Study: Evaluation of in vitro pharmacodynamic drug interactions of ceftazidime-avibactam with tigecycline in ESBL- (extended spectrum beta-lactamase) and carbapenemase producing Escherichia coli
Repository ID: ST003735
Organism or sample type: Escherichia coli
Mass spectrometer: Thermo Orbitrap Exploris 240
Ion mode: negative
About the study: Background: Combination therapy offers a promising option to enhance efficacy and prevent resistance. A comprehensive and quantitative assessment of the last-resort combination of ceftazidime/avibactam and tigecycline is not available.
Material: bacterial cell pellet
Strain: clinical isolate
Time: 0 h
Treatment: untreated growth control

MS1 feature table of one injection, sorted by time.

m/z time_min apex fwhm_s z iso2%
167.8369 2.57 5.3e5 5 - -
65.0146 2.57 2.6e5 4 - -
168.8364 2.57 7.7e4 17 - -
61.0182 2.59 2.1e6 4 - -
73.0295 2.59 1.1e6 7 - -
135.0314 2.59 5.9e5 12 - -
203.9396 2.60 7.2e4 4 - -
146.9661 2.61 7.1e5 7 - -
136.8633 2.61 2.5e5 8 - -
94.9951 2.64 1.8e5 7 - -
135.0313 2.66 1.4e6 4 - -
106.0411 2.67 1.3e6 2 1 -
65.0145 2.67 4.1e5 4 - -
145.0520 2.67 7.8e4 2 - -
202.1086 2.68 1.8e5 10 1 -
224.8036 2.68 7.5e4 6 - -
378.1621 2.73 3.2e5 11 - -
61.0206 2.73 7.7e4 6 - -
73.0295 2.74 1.1e6 9 - -
83.0251 2.74 3.8e5 29 - -
65.0146 2.74 3.5e5 8 - -
111.0201 2.74 2.8e5 46 - -
136.8633 2.74 2.2e5 6 - -
306.0581 2.75 2.3e6 8 1 2
403.1840 2.75 1.5e6 10 1 3
232.9298 2.75 9.7e4 10 - -
243.0624 2.76 1.4e6 8 1 1
376.1651 2.76 1.0e6 12 1 -
61.0181 2.77 2.2e6 11 - -
279.0390 2.77 1.9e6 8 1 29
379.1015 2.77 1.6e5 7 1 -
136.0284 2.77 1.5e5 9 - -
192.9900 2.77 1.2e5 12 - -
121.0296 2.78 7.7e5 6 - -
106.0412 2.78 6.7e5 2 - -
220.0090 2.78 3.5e5 11 - -
309.0258 2.78 3.0e5 9 1 -
171.0081 2.78 2.1e5 11 - -
217.0344 2.78 1.6e5 11 1 -
686.9724 2.78 9.8e4 63 - -
673.4626 2.78 9.0e4 85 - -
235.9829 2.78 7.8e4 11 - -
293.0519 2.79 5.7e5 9 1 -
299.1151 2.79 1.0e5 9 - -
362.1113 2.79 9.2e4 8 1 -
115.0038 2.82 2.1e5 14 - -
234.9566 2.83 8.7e4 10 - -
61.0183 2.84 2.1e6 3 - -
314.2088 2.84 4.2e5 9 1 -
71.0139 2.84 1.0e5 18 - -
171.0679 2.84 7.5e4 6 - -
146.9661 2.85 7.2e5 11 - -
134.8948 2.85 3.2e5 14 - -
377.2048 2.85 2.2e5 7 1 -
119.9471 2.85 7.2e4 39 - -
61.0181 2.87 2.1e6 2 - -
132.8680 2.87 9.2e5 34 - -
136.8633 2.87 2.4e5 9 - -
350.1857 2.87 1.2e5 8 1 35
156.9910 2.88 3.1e5 13 - -
61.0181 2.89 2.1e6 9 - -
167.8369 2.90 3.1e5 4 - -
106.0412 2.91 5.6e5 3 - -
110.9759 2.92 2.5e5 6 - -
146.9661 2.93 8.0e5 5 - -
136.8633 2.93 2.1e5 6 - -
156.9910 2.95 3.4e5 11 - -
190.0373 2.96 8.2e4 15 - -
141.0171 2.97 1.4e6 32 - -
172.0981 2.97 2.0e5 9 1 -
158.9393 2.97 9.3e4 163 - -
106.0412 2.98 8.5e5 2 - -
129.0195 2.99 9.2e4 17 - -
168.8364 3.00 1.0e5 14 - -
167.8369 3.02 4.9e5 11 - -
169.8338 3.02 4.1e5 16 - -
229.1559 3.02 2.4e5 12 - -
171.8320 3.02 1.6e5 16 - -
170.8334 3.02 1.4e5 14 - -
65.0146 3.05 3.1e5 5 - -
149.0279 3.05 1.5e5 22 - -
61.0181 3.06 2.1e6 9 - -
180.9237 3.06 1.6e5 44 - -
136.8634 3.07 1.8e5 21 - -
421.1404 3.07 7.8e4 10 1 -
146.9661 3.09 1.7e6 9 - -
156.9910 3.09 3.1e5 7 - -
61.0182 3.11 2.1e6 3 - -
73.0295 3.11 9.1e5 5 - -
153.0195 3.11 4.7e5 3 - -
190.8595 3.11 8.1e4 15 - -
146.9661 3.14 2.0e6 3 - -
223.8726 3.15 8.7e4 7 - -
244.8973 3.16 6.5e5 5 - -
243.8994 3.16 5.9e5 6 - -
245.8949 3.16 2.3e5 7 - -
194.8558 3.16 1.8e5 11 - -
221.8748 3.16 1.8e5 7 - -
161.9138 3.16 1.3e5 9 - -
355.1880 3.16 9.6e4 112 - -
197.8523 3.16 7.7e4 9 - -
209.9492 3.17 1.2e6 6 1 15
65.0146 3.17 2.7e5 4 - -
217.8783 3.17 1.4e5 8 - -
196.8530 3.17 1.1e5 11 - -
198.9045 3.17 7.2e4 5 - -
162.9401 3.18 7.9e4 9 - -
61.0181 3.19 2.1e6 2 - -
61.0182 3.22 2.1e6 4 - -
153.0195 3.22 8.5e5 8 1 1
65.0146 3.22 2.7e5 3 - -
106.0412 3.23 5.0e5 4 - -
167.8368 3.24 4.1e5 6 - -
156.9910 3.24 3.0e5 8 - -
65.0146 3.27 2.4e5 5 - -
129.0559 3.27 1.6e5 22 1 -
146.9661 3.28 1.0e6 9 - -
153.0195 3.28 7.3e5 6 - -
340.2245 3.28 1.4e5 12 1 -
329.1528 3.28 9.7e4 34 - -
61.0181 3.29 2.1e6 3 - -
167.8369 3.29 4.3e5 3 - -
141.0171 3.30 1.3e6 8 - -
73.0295 3.30 9.9e5 11 - -
179.0383 3.30 1.1e5 5 - -
106.0412 3.32 8.0e5 3 1 -
167.8369 3.32 4.4e5 4 - -
83.0251 3.32 3.8e5 19 - -
99.0088 3.34 9.8e5 8 - -
131.0351 3.35 4.4e5 13 1 -
136.8633 3.37 1.6e5 3 - -
213.0382 3.37 9.5e4 13 - -
61.0181 3.39 2.1e6 8 - -
132.8680 3.39 6.2e5 7 - -
85.0296 3.39 1.7e5 61 - -
156.9910 3.40 3.4e5 25 - -
61.0181 3.41 2.1e6 3 - -
73.0296 3.41 9.9e5 5 - -
155.0019 3.42 4.6e5 20 - -
167.8369 3.43 4.2e5 6 - -
275.1039 3.44 3.0e5 11 1 -
330.2038 3.44 1.8e5 14 - -
162.0423 3.44 1.1e5 14 - -
190.0545 3.47 1.6e5 11 - -
208.9348 3.47 1.2e5 24 - -
106.0412 3.48 6.1e5 6 - -
60.0167 3.48 7.8e4 2 - -
73.0295 3.49 1.0e6 2 - -
146.9661 3.49 7.7e5 8 - -
167.8369 3.50 3.7e5 3 - -
83.0251 3.53 4.6e5 4 - -
65.0146 3.53 3.7e5 13 1 -
109.0408 3.53 2.1e5 4 - -
107.0364 3.53 1.3e5 2 - -
145.0522 3.53 1.2e5 5 - -
132.0569 3.53 1.1e5 2 - -
232.9248 3.53 9.4e4 26 - -
124.0518 3.53 8.7e4 4 - -
130.0412 3.53 8.4e4 5 - -
92.0255 3.53 7.7e4 4 - -
167.8369 3.54 2.8e5 7 - -
116.9287 3.54 2.2e5 75 - -
172.9581 3.54 1.4e5 29 - -
107.0445 3.54 9.6e4 5 - -
132.8680 3.55 6.0e5 7 - -
171.8320 3.57 8.5e4 4 - -
60.0174 3.59 8.3e4 4 - -
141.0171 3.61 1.3e6 11 - -
65.0146 3.61 2.5e5 3 - -
136.8634 3.61 1.5e5 7 - -
132.8680 3.62 5.5e5 4 - -
60.0195 3.62 8.8e4 11 - -
61.0181 3.65 2.2e6 13 - -
136.8633 3.65 1.4e5 3 - -
61.0182 3.67 2.1e6 4 - -
132.8680 3.67 5.2e5 3 - -
151.0221 3.68 8.1e4 6 - -
65.0146 3.70 3.0e5 4 - -
73.0295 3.72 1.2e6 8 - -
61.0181 3.73 2.2e6 6 - -
214.0220 3.74 4.9e5 23 - -
242.1229 3.74 2.9e5 14 - -
169.0620 3.74 9.0e4 13 - -
179.0351 3.75 1.3e5 10 - -
106.0412 3.76 8.6e5 3 - -
65.0146 3.76 2.7e5 4 - -
152.0233 3.77 2.7e5 14 - -
393.1534 3.77 1.1e5 11 1 -
155.0019 3.78 4.7e5 11 - -
304.1152 3.78 3.2e5 15 - -
208.9849 3.78 8.3e4 15 - -
83.0251 3.79 7.4e5 3 1 -
65.0146 3.79 5.4e5 3 1 -
109.0408 3.79 2.8e5 2 - -
91.0302 3.79 2.4e5 2 - -
107.0364 3.79 2.3e5 3 - -
107.0445 3.79 1.4e5 3 - -
124.0518 3.79 1.3e5 2 - -
132.0568 3.79 1.3e5 4 - -
118.0412 3.79 1.2e5 3 - -
120.0568 3.79 1.1e5 2 - -
130.0412 3.79 1.1e5 4 - -
171.0678 3.79 1.0e5 2 - -
92.0255 3.79 9.7e4 2 - -
133.0521 3.79 9.0e4 3 - -
364.9819 3.79 8.6e4 13 - -
250.9226 3.79 8.6e4 14 - -
65.9985 3.79 8.4e4 2 - -
163.0627 3.79 8.2e4 5 - -
303.0597 3.79 7.4e4 13 - -
157.0521 3.79 7.1e4 4 - -
325.0417 3.80 6.5e5 15 - -
108.0204 3.80 3.0e5 14 - -
341.0158 3.80 2.8e5 14 1 -
182.0322 3.80 7.4e4 18 - -
250.9515 3.81 2.3e5 20 - -
248.9247 3.81 1.6e5 14 - -
73.0295 3.83 1.2e6 5 - -
141.0171 3.83 1.2e6 6 - -
196.0114 3.83 1.1e5 19 - -
61.0181 3.84 2.1e6 4 - -
326.0451 3.84 7.6e4 15 - -
137.1046 3.85 3.1e5 9 - -
151.0303 3.85 1.3e5 15 - -
147.0664 3.86 8.2e4 50 - -
61.0181 3.87 2.2e6 5 - -
83.0251 3.87 3.4e5 8 - -
141.0171 3.88 1.2e6 4 - -
106.0412 3.88 7.0e5 4 - -
236.0039 3.88 2.7e5 21 - -
151.0232 3.88 1.0e5 4 - -
61.0182 3.89 2.1e6 6 - -
65.0146 3.89 2.7e5 8 - -
73.0295 3.90 1.1e6 11 - -
700.4861 3.91 9.1e4 111 2 -
132.8680 3.93 5.3e5 3 - -
136.8633 3.93 1.4e5 11 - -
179.0383 3.93 1.3e5 65 1 -
61.0181 3.94 2.1e6 4 - -
348.1603 3.94 1.5e5 16 - -
326.2088 3.97 1.8e5 18 - -
171.0679 3.98 7.3e4 2 - -
61.0181 3.99 2.1e6 6 - -
141.0171 3.99 1.3e6 13 - -
146.9661 4.01 6.0e5 6 - -
155.0019 4.02 4.6e5 40 - -
106.0412 4.03 5.9e5 6 1 -
136.8633 4.03 1.1e5 5 - -
194.9060 4.04 2.2e5 34 - -
146.9661 4.05 6.7e5 3 - -
132.8680 4.07 5.2e5 13 - -
316.1880 4.07 1.7e5 14 1 -
236.9530 4.07 7.3e4 40 - -
61.0181 4.09 2.1e6 4 - -
73.0295 4.10 1.1e6 3 - -
156.9912 4.10 2.7e5 6 - -
136.8633 4.10 1.3e5 5 - -
60.0174 4.11 1.0e5 4 - -
208.9347 4.11 9.9e4 46 - -
106.0412 4.12 7.5e5 2 - -
65.0146 4.12 3.3e5 16 - -
227.1039 4.12 2.9e5 21 - -
259.1300 4.14 1.8e5 14 1 -
87.0088 4.15 6.7e5 16 1 -
146.9661 4.17 7.7e5 7 - -
73.0295 4.18 1.0e6 4 - -
283.0685 4.18 1.6e5 11 1 -
106.0411 4.19 5.3e5 3 - -
156.9910 4.20 3.1e5 3 - -
61.0181 4.26 2.1e6 8 - -
177.0785 4.26 7.8e4 14 - -
134.8948 4.27 1.7e5 22 - -
141.0171 4.30 1.3e6 7 - -
65.0146 4.30 3.6e5 4 - -
109.0408 4.30 1.6e5 3 - -
145.0520 4.30 1.1e5 3 - -
107.0364 4.30 1.0e5 3 - -
132.0569 4.30 9.0e4 3 - -
124.0518 4.30 8.4e4 3 - -
107.0445 4.30 7.7e4 4 - -
156.9910 4.31 3.3e5 9 - -
85.0296 4.32 1.4e5 29 - -
61.0182 4.34 2.0e6 6 - -
146.9661 4.36 8.2e5 11 - -
141.0171 4.37 1.3e6 12 - -
65.0146 4.37 2.5e5 3 - -
136.8634 4.37 1.3e5 15 - -
267.0736 4.38 2.0e6 11 1 -
217.0178 4.39 1.5e5 7 1 -
61.0182 4.40 2.0e6 3 - -
130.0875 4.40 6.5e5 20 - -
330.0695 4.40 8.2e4 11 1 -
137.1046 4.42 1.5e6 19 - -
132.8680 4.42 5.6e5 9 - -
136.8633 4.43 1.4e5 4 - -
132.8680 4.47 5.3e5 3 - -
65.0146 4.47 2.9e5 9 - -
61.0181 4.48 2.1e6 6 - -
179.0382 4.49 1.0e5 4 - -
106.0412 4.52 8.5e5 3 - -
124.0518 4.52 8.7e4 3 - -
107.0364 4.52 8.1e4 3 - -
241.1196 4.54 2.7e5 12 1 -
65.0146 4.54 2.6e5 6 1 -
61.0181 4.55 2.1e6 6 - -
261.1246 4.56 6.6e5 16 1 -
130.0875 4.57 6.8e5 9 - -
259.0759 4.57 3.1e5 13 - -
61.0181 4.59 2.0e6 3 - -
146.9661 4.60 1.1e6 15 - -
61.0181 4.62 2.1e6 7 - -
141.0171 4.63 1.4e6 9 - -
156.9910 4.63 3.6e5 3 - -
182.9217 4.64 7.4e4 14 - -
179.0383 4.66 1.0e5 10 - -
146.9661 4.67 1.4e6 5 - -
180.9237 4.71 1.7e5 53 - -
61.0181 4.72 2.1e6 4 - -
146.9661 4.73 1.4e6 2 - -
169.0887 4.73 1.9e5 28 - -
170.8334 4.74 4.3e5 8 1 -
115.0402 4.74 2.2e5 9 - -
179.0382 4.75 7.8e4 4 - -
146.9661 4.76 1.5e6 2 - -
130.0875 4.76 8.4e5 12 - -
61.0181 4.77 2.1e6 4 - -
73.0295 4.77 8.7e5 4 - -
136.8634 4.77 2.0e5 21 - -
85.0296 4.78 1.2e5 53 - -
115.0402 4.79 2.8e5 6 1 -
73.0295 4.81 9.4e5 5 - -
146.9661 4.83 2.0e6 3 - -
134.8650 4.84 4.4e5 25 - -
136.8633 4.84 2.1e5 3 - -
61.0182 4.85 2.1e6 2 - -
134.8662 4.85 3.8e5 22 - -
141.0170 4.86 1.4e6 4 1 -
61.0181 4.87 2.2e6 4 - -
150.0423 4.87 5.9e5 9 1 -
106.0412 4.87 1.9e5 4 - -
132.8680 4.88 8.3e5 24 - -
134.8662 4.88 2.9e5 15 - -
268.1780 4.88 1.5e5 11 1 -
170.1227 4.88 1.4e5 6 - -
136.8633 4.89 2.1e5 5 - -
228.0506 4.90 1.1e5 19 - -
222.0443 4.90 1.1e5 9 - -
61.0182 4.91 2.3e6 2 - -
132.8680 4.91 7.9e5 11 - -
246.0749 4.91 1.1e5 15 - -
170.0869 4.92 3.5e5 8 - -
241.1195 4.92 1.6e5 9 1 -
170.0840 4.92 8.5e4 6 - -
445.1764 4.93 8.4e4 10 - -
72.0091 4.93 7.5e4 6 - -
255.0695 4.94 3.6e5 18 - -
328.0814 4.94 9.5e4 15 - -
388.0743 4.94 8.1e4 19 - -
73.0295 4.95 8.3e5 11 - -
252.0950 4.95 5.9e5 18 - -
376.1534 4.95 2.2e5 11 1 -
171.0890 4.95 1.8e5 11 - -
357.1533 4.95 1.8e5 12 - -
344.0575 4.95 1.7e5 11 1 48
461.1503 4.95 8.7e4 14 - -
61.0182 4.96 2.2e6 3 - -
169.0887 4.96 1.9e6 11 - -
153.0654 4.96 1.5e6 11 - -
165.0752 4.96 7.1e5 11 1 -
363.1734 4.96 5.4e5 11 1 -
356.1720 4.96 4.2e5 21 1 -
379.1474 4.96 3.1e5 11 - -
268.0689 4.96 2.7e5 17 - -
346.0272 4.96 1.3e5 15 - -
373.1271 4.96 1.1e5 11 - -
355.1880 4.97 1.2e5 31 1 -
133.9919 4.97 1.1e5 16 - -
423.1819 4.97 1.1e5 9 - -
228.1072 4.98 1.3e5 9 - -
271.0435 4.98 8.8e4 17 - -
308.1269 4.98 8.0e4 13 - -
303.9588 4.99 1.9e5 14 - -
307.9533 4.99 1.1e5 13 - -
290.0995 5.00 3.2e5 9 - -
312.1036 5.00 1.3e5 16 - -
227.1039 5.01 1.2e6 9 - -
130.0875 5.02 2.2e6 13 - -
321.1013 5.02 7.1e4 17 - -
141.0171 5.03 1.6e6 8 - -
170.0962 5.03 5.2e5 11 - -
65.0146 5.03 2.7e5 72 - -
170.0970 5.03 2.6e5 6 - -
170.0984 5.03 1.8e5 9 - -
60.0172 5.03 1.1e5 5 - -
170.8333 5.04 6.8e5 4 - -
305.9558 5.04 2.4e5 12 - -
170.0882 5.05 2.1e5 5 - -
61.0183 5.06 2.2e6 2 - -
141.0170 5.08 1.6e6 7 - -
330.1859 5.09 1.1e5 13 - -
